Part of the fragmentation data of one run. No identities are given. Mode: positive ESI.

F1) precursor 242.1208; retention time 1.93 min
81.0031 (5), 88.0126 (8), 106.0208 (2), 123.1620 (3), 126.0623 (2), 142.0686 (11), 144.0860 (5), 152.0004 (3), 154.1383 (9), 156.9604 (7), 162.1770 (3), 163.1480 (2), 166.1313 (12), 169.2038 (2), 170.0503 (3), 178.1058 (20), 181.0734 (5), 182.1372 (14), 184.1531 (4), 185.1248 (4), 196.0172 (9), 198.1927 (3), 200.1441 (13), 200.8691 (11), 206.2652 (21), 224.0801 (100), 225.1224 (15), 233.0732 (3)

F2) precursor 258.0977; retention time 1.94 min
70.0092 (5), 74.1058 (3), 82.9920 (1), 104.9922 (5), 128.0872 (6), 146.1896 (2), 147.0301 (6), 152.0894 (3), 162.1833 (8), 179.1711 (6), 179.9928 (3), 186.0862 (4), 188.1010 (7), 199.1117 (10), 202.0393 (4), 212.1026 (6), 214.1771 (10), 216.2525 (2), 217.0446 (4), 221.2817 (2), 222.2276 (16), 223.1631 (6), 229.0995 (8), 235.0063 (4), 240.1957 (75), 241.1652 (100), 242.8482 (2)

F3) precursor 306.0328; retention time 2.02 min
120.9821 (13), 138.9928 (34), 148.9884 (9), 226.8865 (1), 237.9092 (1), 247.9783 (1), 265.9905 (8), 275.9861 (2), 288.0223 (2), 306.0328 (100)

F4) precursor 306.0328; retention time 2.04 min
98.8644 (7), 121.1276 (4), 123.0323 (5), 131.1598 (5), 164.0155 (3), 174.9678 (11), 181.1857 (8), 190.0022 (5), 197.1064 (4), 201.0409 (11), 206.1138 (5), 219.0861 (4), 221.0174 (7), 242.9858 (15), 244.1547 (3), 246.0297 (4), 247.9336 (3), 250.2822 (8), 254.1935 (5), 259.1776 (8), 260.1786 (10), 264.1147 (11), 270.0432 (17), 277.3430 (3), 278.7978 (100), 288.1540 (31), 289.0396 (48), 290.1381 (6)

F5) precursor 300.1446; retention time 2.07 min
97.9908 (12), 107.1106 (10), 123.1088 (9), 123.9773 (11), 124.8578 (3), 132.9177 (7), 139.1802 (4), 144.0287 (9), 160.9792 (4), 165.8519 (7), 168.0408 (30), 173.0994 (7), 197.0992 (2), 198.1850 (3), 217.1010 (5), 221.0497 (5), 225.8658 (6), 227.1551 (7), 228.0413 (2), 242.1977 (6), 256.0923 (7), 257.9758 (2), 264.3279 (10), 265.1144 (2), 272.2119 (5), 282.3484 (100), 283.1939 (91), 283.8468 (2)

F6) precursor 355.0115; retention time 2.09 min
229.1179 (3), 239.0012 (5), 247.1315 (17), 251.0955 (2), 265.0978 (4), 267.0995 (1), 292.9940 (43), 294.9760 (63), 309.0324 (100), 310.1931 (2), 311.0493 (18), 336.9698 (58)

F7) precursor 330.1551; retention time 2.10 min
145.0915 (2), 186.0264 (7), 187.0851 (2), 207.1078 (15), 225.0686 (4), 243.1083 (2), 269.0651 (15), 271.0786 (2), 272.2698 (2), 287.0528 (100), 287.8374 (2), 302.9920 (2), 312.2745 (2), 313.2043 (1)

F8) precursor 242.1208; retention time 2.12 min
98.1046 (3), 106.0924 (10), 112.9878 (1), 128.1299 (5), 135.0732 (4), 137.0087 (3), 141.9484 (15), 157.0778 (4), 166.1873 (1), 168.1865 (9), 170.0236 (5), 179.2023 (5), 182.0085 (55), 183.1451 (17), 184.9597 (5), 189.0043 (7), 196.1818 (25), 207.1382 (10), 212.9455 (14), 214.1023 (4), 224.1009 (100), 225.1855 (56)

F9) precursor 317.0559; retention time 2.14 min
103.1090 (1), 131.0972 (1), 171.9156 (3), 183.0538 (2), 192.2477 (2), 213.1133 (3), 253.1393 (2), 258.2272 (2), 270.9668 (100), 272.0140 (10), 281.1226 (3), 286.9389 (2), 289.0509 (53), 289.9200 (5), 295.0736 (2), 299.0214 (76), 300.0059 (5), 307.9967 (6)

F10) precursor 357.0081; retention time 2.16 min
113.0049 (5), 117.1122 (5), 169.1060 (2), 219.2574 (2), 240.2113 (2), 240.9476 (5), 247.1220 (7), 248.2914 (5), 265.2265 (4), 269.0510 (2), 272.0070 (3), 283.2300 (3), 285.1107 (3), 295.0182 (46), 296.0023 (13), 296.9361 (45), 298.0182 (8), 309.8319 (13), 310.9247 (100), 312.2498 (13), 313.0110 (19), 329.9553 (5), 338.2230 (5), 338.9420 (69), 339.9935 (14), 341.6512 (3), 347.7902 (5), 352.1909 (7)

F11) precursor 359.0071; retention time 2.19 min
115.0275 (3), 137.1333 (10), 145.0536 (14), 171.2141 (3), 173.0285 (8), 197.0489 (5), 199.1962 (4), 247.0161 (11), 248.0533 (5), 271.1378 (11), 276.3039 (5), 279.1523 (5), 296.9645 (28), 298.1882 (27), 298.9345 (70), 300.0988 (7), 311.8953 (9), 313.0150 (96), 314.0172 (25), 315.0286 (20), 316.0891 (6), 317.2641 (9), 326.9795 (12), 339.0664 (11), 340.3325 (13), 341.1051 (100), 342.1807 (26), 351.1680 (9)

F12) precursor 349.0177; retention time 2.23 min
169.0268 (2), 171.0426 (4), 173.0211 (1), 185.0334 (1), 187.0014 (6), 188.0923 (1), 189.0167 (2), 189.9647 (4), 199.0488 (9), 201.0176 (3), 207.9745 (3), 213.0170 (1), 215.0326 (41), 217.0472 (2), 219.0276 (4), 233.0067 (5), 233.0432 (27), 243.0402 (4), 245.0069 (4), 246.0141 (4), 259.0224 (20), 261.0380 (54), 277.0325 (2), 287.0159 (1), 303.0119 (1), 305.0278 (98), 331.0859 (8), 349.0174 (100)

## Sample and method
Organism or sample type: Homo sapiens
Mass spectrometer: LTQ Velos ETD
Method: LC-MS/MS lipidomics positive mode
Clinical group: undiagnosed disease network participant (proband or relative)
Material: blood plasma
Dataset: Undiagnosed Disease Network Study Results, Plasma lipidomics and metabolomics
